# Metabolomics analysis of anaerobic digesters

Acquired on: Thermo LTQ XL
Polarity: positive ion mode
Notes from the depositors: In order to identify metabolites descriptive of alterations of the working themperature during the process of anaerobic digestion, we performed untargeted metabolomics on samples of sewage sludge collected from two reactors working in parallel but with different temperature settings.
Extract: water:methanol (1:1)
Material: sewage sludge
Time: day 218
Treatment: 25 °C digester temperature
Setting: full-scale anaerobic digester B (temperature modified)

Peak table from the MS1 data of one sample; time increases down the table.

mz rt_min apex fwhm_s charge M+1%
164.095 12.92 1.1e4 10 - -
286.133 12.94 1.3e4 9 - -
88.075 12.95 2.0e5 44 - -
286.107 12.95 5.3e4 18 - -
104.107 12.95 2.4e4 26 - -
207.159 12.95 1.4e4 20 - -
269.099 12.95 1.3e4 23 - -
270.094 12.95 9.5e3 18 - -
123.091 12.97 1.9e5 11 - -
82.026 12.97 1.3e4 36 - -
98.919 12.97 8.3e3 12 - -
309.099 12.98 9.7e4 15 - -
164.106 12.98 9.4e4 6 - -
286.129 12.98 2.4e4 35 - -
419.276 12.98 2.2e4 12 - -
286.099 12.98 2.2e4 30 - -
286.136 12.98 1.3e4 13 - -
346.163 12.98 1.2e4 12 - -
305.157 12.98 8.0e3 9 - -
170.128 13.00 2.0e4 13 - -
525.864 13.00 9.4e3 19 - -
243.287 13.00 8.2e3 5 - -
74.096 13.02 2.7e5 14 - -
158.996 13.02 5.5e4 33 - -
101.071 13.02 2.3e4 10 - -
297.965 13.02 1.2e4 16 - -
163.132 13.02 8.4e3 13 - -
287.121 13.04 1.3e4 24 - -
176.139 13.04 1.2e4 10 - -
199.180 13.04 1.0e4 20 - -
595.197 13.04 7.6e3 12 - -
507.328 13.05 1.1e4 17 - -
611.172 13.05 8.0e3 8 - -
326.068 13.07 5.3e4 20 - -
345.171 13.07 1.6e4 12 - -
164.079 13.07 1.3e4 15 - -
366.054 13.07 9.5e3 7 - -
61.047 13.07 8.4e3 19 - -
104.107 13.08 2.2e4 6 - -
288.122 13.08 1.1e4 6 - -
88.075 13.10 2.0e5 18 - -
164.103 13.10 3.6e4 20 - -
286.125 13.10 2.1e4 32 - -
267.172 13.10 1.1e4 12 - -
141.113 13.10 8.5e3 11 - -
158.985 13.10 8.4e3 20 - -
241.049 13.10 7.9e3 7 - -
178.125 13.11 7.4e4 41 - -
289.113 13.11 1.8e4 24 - -
193.141 13.11 1.0e4 36 - -
268.098 13.13 4.8e4 6 - -
96.922 13.13 1.5e4 8 - -
112.895 13.13 1.5e4 19 - -
180.987 13.13 9.1e3 15 - -
77.004 13.13 8.8e3 10 - -
74.096 13.14 2.9e5 5 - -
192.141 13.14 1.6e5 163 1 8
310.099 13.14 1.1e4 12 - -
164.093 13.16 1.4e4 16 - -
217.105 13.16 1.2e4 17 - -
306.264 13.16 8.9e3 15 - -
77.004 13.16 8.4e3 12 - -
146.093 13.17 2.6e4 5 - -
286.131 13.17 1.3e4 9 - -
164.095 13.17 1.3e4 10 - -
164.118 13.19 3.0e4 4 - -
450.220 13.19 1.1e4 21 - -
168.122 13.20 1.2e4 28 - -
286.122 13.22 4.1e4 25 - -
324.062 13.22 1.5e4 38 - -
141.113 13.22 7.8e3 6 - -
167.110 13.23 1.8e4 17 - -
124.095 13.23 1.3e4 30 - -
308.102 13.23 1.1e4 7 - -
140.002 13.25 3.6e5 4 - -
200.018 13.25 1.2e4 6 - -
164.095 13.25 1.1e4 11 - -
193.145 13.26 1.0e4 9 - -
309.099 13.28 4.9e4 20 - -
98.975 13.28 2.2e4 4 - -
325.073 13.29 6.3e4 15 - -
288.117 13.29 2.9e4 28 - -
278.955 13.29 2.7e4 35 - -
200.018 13.29 1.9e4 6 - -
237.979 13.29 1.4e4 11 - -
158.996 13.31 2.5e5 9 - -
240.999 13.31 6.5e4 41 - -
222.005 13.31 5.1e4 33 - -
246.206 13.31 1.8e4 11 - -
75.100 13.31 8.8e3 7 - -
164.117 13.32 4.1e4 11 - -
131.117 13.34 5.9e4 31 - -
74.096 13.35 2.6e5 10 - -
105.042 13.35 3.0e4 27 - -
200.031 13.35 9.1e3 14 - -
243.288 13.35 7.9e3 18 - -
180.978 13.37 1.9e5 53 - -
242.087 13.37 3.9e4 124 - -
146.094 13.37 2.8e4 4 - -
305.087 13.37 2.6e4 20 - -
99.091 13.37 1.9e4 23 - -
164.140 13.37 1.8e4 12 - -
256.948 13.37 8.8e3 9 - -
59.061 13.38 1.3e4 8 - -
294.929 13.38 1.2e4 14 - -
163.133 13.38 9.6e3 18 - -
83.060 13.40 7.9e3 6 - -
158.996 13.41 2.0e5 4 - -
114.091 13.41 1.7e4 35 - -
200.042 13.43 1.1e4 12 - -
77.004 13.43 9.9e3 8 - -
325.072 13.44 3.4e4 4 - -
158.984 13.44 1.5e4 18 - -
183.548 13.44 1.3e4 12 - -
98.975 13.46 2.9e4 9 - -
124.087 13.46 2.1e4 11 - -
286.100 13.46 1.8e4 10 - -
200.014 13.46 1.0e4 12 - -
139.992 13.46 9.7e3 12 - -
158.996 13.47 2.2e5 6 - -
326.067 13.47 3.2e4 19 - -
166.112 13.47 2.4e4 21 - -
146.093 13.49 2.4e4 9 - -
164.128 13.49 1.3e4 22 - -
164.126 13.49 1.3e4 29 - -
164.091 13.49 9.8e3 5 - -
474.974 13.49 8.7e3 12 - -
168.122 13.49 8.5e3 4 - -
325.072 13.52 4.6e4 4 - -
207.159 13.52 1.6e4 23 - -
267.172 13.52 8.3e3 14 - -
166.106 13.53 3.6e5 79 - -
268.096 13.53 3.9e4 4 1 31
241.528 13.53 2.7e4 24 - -
200.018 13.53 2.6e4 22 - -
289.113 13.53 1.5e4 36 - -
298.994 13.53 1.3e4 22 - -
354.907 13.53 9.2e3 11 - -
200.028 13.54 2.1e4 9 - -
158.985 13.54 1.9e4 11 - -
193.144 13.54 1.4e4 28 - -
198.950 13.54 1.4e4 40 - -
391.284 13.54 1.4e4 95 - -
176.996 13.54 1.1e4 32 - -
139.990 13.54 9.9e3 19 - -
325.073 13.57 4.9e4 20 - -
98.975 13.57 2.5e4 6 - -
100.112 13.57 9.3e3 19 - -
158.996 13.59 2.4e5 6 - -
309.099 13.59 3.5e4 9 - -
81.988 13.59 3.0e4 13 - -
270.094 13.59 7.8e3 24 - -
165.107 13.60 2.5e4 22 - -
175.001 13.60 2.4e4 31 - -
82.026 13.60 1.7e4 14 - -
112.895 13.60 9.4e3 14 - -
165.115 13.62 2.0e4 44 - -
164.140 13.63 2.5e4 5 - -
288.119 13.63 2.0e4 10 - -
307.489 13.63 8.0e3 7 - -
146.094 13.65 3.1e4 21 - -
104.107 13.65 1.9e4 12 - -
260.196 13.65 1.8e4 20 - -
294.929 13.65 1.4e4 17 - -
358.012 13.65 1.3e4 12 - -
163.132 13.65 8.8e3 8 - -
158.000 13.65 8.0e3 20 - -
83.060 13.65 8.0e3 16 - -
181.028 13.66 3.4e5 4 - -
164.096 13.66 1.7e4 9 - -
74.096 13.68 2.6e5 5 - -
98.975 13.68 2.2e4 8 - -
105.042 13.68 1.4e4 8 - -
165.013 13.68 1.0e4 12 - -
158.153 13.68 9.2e3 20 - -
123.091 13.69 2.9e5 45 - -
158.996 13.69 2.3e5 10 - -
326.067 13.69 3.8e4 11 - -
268.098 13.69 3.3e4 16 - -
88.075 13.71 2.0e5 32 - -
309.099 13.71 3.5e4 22 - -
200.028 13.71 1.7e4 9 - -
167.110 13.72 1.9e4 13 - -
80.993 13.72 1.4e4 28 - -
141.113 13.72 1.2e4 24 - -
61.047 13.72 9.4e3 29 - -
479.276 13.72 8.8e3 23 - -
325.069 13.74 2.3e4 7 - -
181.981 13.74 8.5e3 10 - -
146.117 13.74 8.1e3 10 - -
222.152 13.75 1.2e4 12 - -
139.990 13.75 1.1e4 22 - -
164.088 13.75 1.1e4 22 - -
267.172 13.75 1.1e4 6 - -
200.042 13.75 9.2e3 15 - -
164.085 13.75 8.9e3 5 - -
298.994 13.77 1.3e4 7 - -
74.096 13.78 2.9e5 11 - -
123.091 13.78 2.2e5 4 - -
157.974 13.78 2.5e4 34 - -
118.086 13.78 1.6e4 9 - -
286.129 13.78 1.3e4 15 - -
77.004 13.80 1.3e4 24 - -
147.097 13.80 1.0e4 8 - -
60.057 13.80 7.7e3 7 - -
286.107 13.81 3.2e4 19 - -
81.988 13.81 3.0e4 12 - -
268.103 13.81 2.3e4 69 - -
609.176 13.81 1.4e4 15 - -
146.094 13.81 1.3e4 4 - -
256.948 13.81 1.2e4 8 - -
370.295 13.81 8.1e3 18 - -
199.001 13.83 1.0e5 60 1 8
200.013 13.83 1.2e4 13 - -
146.980 13.83 1.0e4 15 - -
150.094 13.84 2.8e4 9 - -
112.895 13.84 1.3e4 7 - -
96.921 13.84 1.2e4 23 - -
164.171 13.86 2.8e4 90 - -
164.049 13.86 2.8e4 380 - -
138.938 13.86 1.2e4 24 - -
306.263 13.86 8.6e3 19 - -
159.999 13.86 8.5e3 21 - -
255.989 13.87 1.2e4 36 - -
193.145 13.87 9.9e3 6 - -
324.044 13.87 8.6e3 6 - -
131.162 13.89 2.2e4 10 - -
158.996 13.90 2.2e5 4 - -
325.072 13.90 4.6e4 10 - -
168.122 13.90 1.4e4 12 - -
286.101 13.90 1.3e4 4 - -
124.087 13.90 1.3e4 10 - -
200.013 13.90 1.2e4 10 - -
255.940 13.90 1.1e4 13 - -
81.988 13.92 3.4e4 5 - -
286.107 13.92 3.0e4 6 - -
99.091 13.92 1.2e4 18 - -
200.018 13.93 2.6e4 16 - -
79.990 13.93 1.2e4 6 - -
64.016 13.93 1.2e4 13 - -
79.990 13.93 8.9e3 13 - -
158.987 13.94 1.2e4 12 - -
286.108 13.96 2.8e4 6 - -
243.287 13.97 9.0e3 16 - -
74.096 13.99 2.9e5 5 - -
158.996 13.99 2.4e5 5 - -
357.989 13.99 1.1e4 14 - -
200.996 14.00 4.2e4 35 - -
59.060 14.00 2.4e4 8 - -
151.096 14.02 1.5e4 19 - -
286.129 14.02 1.2e4 11 - -
261.131 14.02 1.1e4 12 - -
74.096 14.03 3.1e5 15 - -
286.130 14.03 1.3e4 9 - -
60.057 14.03 1.0e4 8 - -
164.106 14.05 7.6e4 6 - -
325.073 14.05 3.7e4 17 - -
289.113 14.05 1.5e4 8 - -
255.955 14.06 1.0e4 11 - -
81.988 14.08 3.4e4 19 - -
317.989 14.08 1.2e4 51 - -
159.999 14.08 1.1e4 27 - -
253.939 14.08 1.1e4 10 - -
358.012 14.08 1.1e4 22 - -
200.014 14.08 1.0e4 9 - -
139.989 14.08 9.0e3 18 - -
355.990 14.08 7.8e3 33 - -
98.975 14.09 2.3e4 11 - -
239.106 14.09 1.4e4 18 - -
164.122 14.11 2.0e4 16 - -
324.061 14.11 1.3e4 20 - -
96.921 14.11 1.0e4 20 - -
402.047 14.11 8.8e3 11 - -
102.033 14.11 8.4e3 20 - -
75.100 14.11 7.8e3 13 - -
177.007 14.12 9.8e3 36 - -
164.126 14.15 1.9e4 34 - -
164.140 14.15 1.6e4 5 - -
112.895 14.15 1.0e4 9 - -
146.099 14.17 2.0e4 76 - -
255.940 14.17 1.5e4 47 - -
222.152 14.17 9.0e3 20 - -
146.093 14.20 2.1e4 6 - -
192.544 14.20 1.7e4 54 - -
101.071 14.21 3.3e4 36 - -
309.098 14.21 2.3e4 13 - -
59.060 14.21 2.1e4 6 - -
208.557 14.21 8.5e3 7 - -
64.016 14.21 8.3e3 11 - -
317.989 14.23 1.1e4 6 - -
609.175 14.23 9.4e3 17 - -
130.491 14.23 8.6e3 7 - -
104.992 14.24 2.6e4 28 - -
262.042 14.24 1.7e4 32 - -
104.107 14.26 1.7e4 28 - -
158.986 14.26 1.5e4 11 - -
163.132 14.26 1.0e4 7 - -
158.154 14.26 9.7e3 13 - -
77.004 14.26 8.0e3 13 - -
143.994 14.26 7.7e3 11 - -
90.525 14.27 9.5e3 31 - -
507.329 14.27 8.2e3 8 - -
98.975 14.29 2.4e4 16 - -
82.026 14.29 1.3e4 4 - -
61.047 14.29 1.3e4 26 - -
200.013 14.29 1.2e4 11 - -
286.129 14.29 1.1e4 18 - -
160.133 14.29 9.2e3 10 - -
123.091 14.30 3.3e5 31 - -
74.096 14.30 2.9e5 6 - -
325.073 14.30 4.1e4 9 - -
81.988 14.30 3.2e4 9 - -
286.124 14.30 1.7e4 4 - -
237.945 14.30 1.6e4 17 - -
158.983 14.30 1.3e4 15 - -
176.139 14.30 9.4e3 5 - -
294.895 14.30 7.9e3 11 - -
309.098 14.32 2.0e4 5 - -
256.949 14.32 1.1e4 35 - -
282.013 14.33 2.9e4 12 - -
186.043 14.33 1.8e4 21 - -
142.034 14.35 1.8e4 13 - -
184.062 14.35 1.1e4 20 - -
138.938 14.35 8.2e3 19 - -
141.113 14.35 7.9e3 6 - -
246.181 14.38 1.1e4 12 - -
300.024 14.38 9.9e3 23 - -
130.059 14.38 7.9e3 14 - -
184.045 14.39 1.5e5 19 1 5
202.056 14.39 2.6e4 24 - -
105.042 14.39 1.9e4 7 - -
140.000 14.39 1.4e4 6 - -
463.303 14.39 1.1e4 16 - -
255.955 14.39 9.8e3 12 - -
203.040 14.39 9.6e3 11 - -
143.994 14.39 9.2e3 11 - -
166.106 14.41 3.1e5 24 - -
268.098 14.41 2.3e4 8 - -
167.048 14.41 1.2e4 4 - -
158.996 14.42 3.0e5 22 - -
183.061 14.42 6.6e4 19 - -
175.118 14.42 3.0e4 25 - -
164.079 14.42 2.6e4 36 - -
164.140 14.42 2.6e4 18 - -
81.520 14.42 1.8e4 7 - -
222.152 14.42 1.1e4 6 - -
309.099 14.43 2.1e4 17 - -
112.895 14.43 1.2e4 9 - -
157.999 14.43 8.2e3 29 - -
185.046 14.45 1.6e4 15 - -
163.132 14.45 1.3e4 20 - -
82.026 14.45 9.9e3 13 - -
176.139 14.45 9.7e3 10 - -
88.075 14.46 2.3e5 36 - -
301.008 14.46 2.2e4 16 - -
288.118 14.46 1.8e4 35 - -
75.099 14.46 1.1e4 20 - -
83.060 14.46 1.1e4 28 - -
158.012 14.48 1.8e5 59 - -
114.091 14.48 2.7e4 16 - -
316.960 14.48 1.3e4 30 - -
269.102 14.48 8.6e3 10 - -
138.938 14.49 1.0e4 4 - -
286.121 14.51 2.6e4 53 - -
201.072 14.51 1.7e4 17 - -
96.921 14.51 8.0e3 6 - -
309.095 14.52 1.4e4 10 - -
243.287 14.52 9.0e3 19 - -
146.093 14.54 2.8e4 5 - -
269.098 14.54 9.4e3 11 - -
479.277 14.54 9.4e3 4 - -
164.105 14.55 6.2e4 4 - -
282.013 14.55 3.1e4 19 - -
104.992 14.55 1.5e4 9 - -
77.004 14.55 1.2e4 17 - -
164.106 14.57 1.4e5 4 - -
241.528 14.57 5.0e4 9 - -
81.988 14.57 3.3e4 21 - -
286.107 14.57 3.0e4 29 - -
449.217 14.57 1.7e4 49 - -
200.015 14.57 1.6e4 9 - -
166.116 14.57 1.6e4 35 - -
358.012 14.57 1.6e4 8 - -
139.987 14.57 9.1e3 6 - -
162.989 14.57 8.6e3 7 - -
88.075 14.58 2.2e5 27 - -
200.018 14.58 4.8e4 24 1 24
200.026 14.58 4.6e4 10 - -
200.042 14.58 1.9e4 38 - -
200.009 14.58 1.0e4 6 - -
64.016 14.58 9.0e3 9 - -
200.017 14.60 2.9e4 33 - -
100.112 14.60 1.2e4 27 - -
326.065 14.60 1.1e4 5 - -
212.087 14.60 8.3e3 6 - -
228.002 14.60 7.7e3 7 - -
158.012 14.61 3.2e5 8 - -
61.047 14.61 8.5e3 7 - -
262.042 14.63 2.6e4 22 - -
130.492 14.63 1.1e4 22 - -
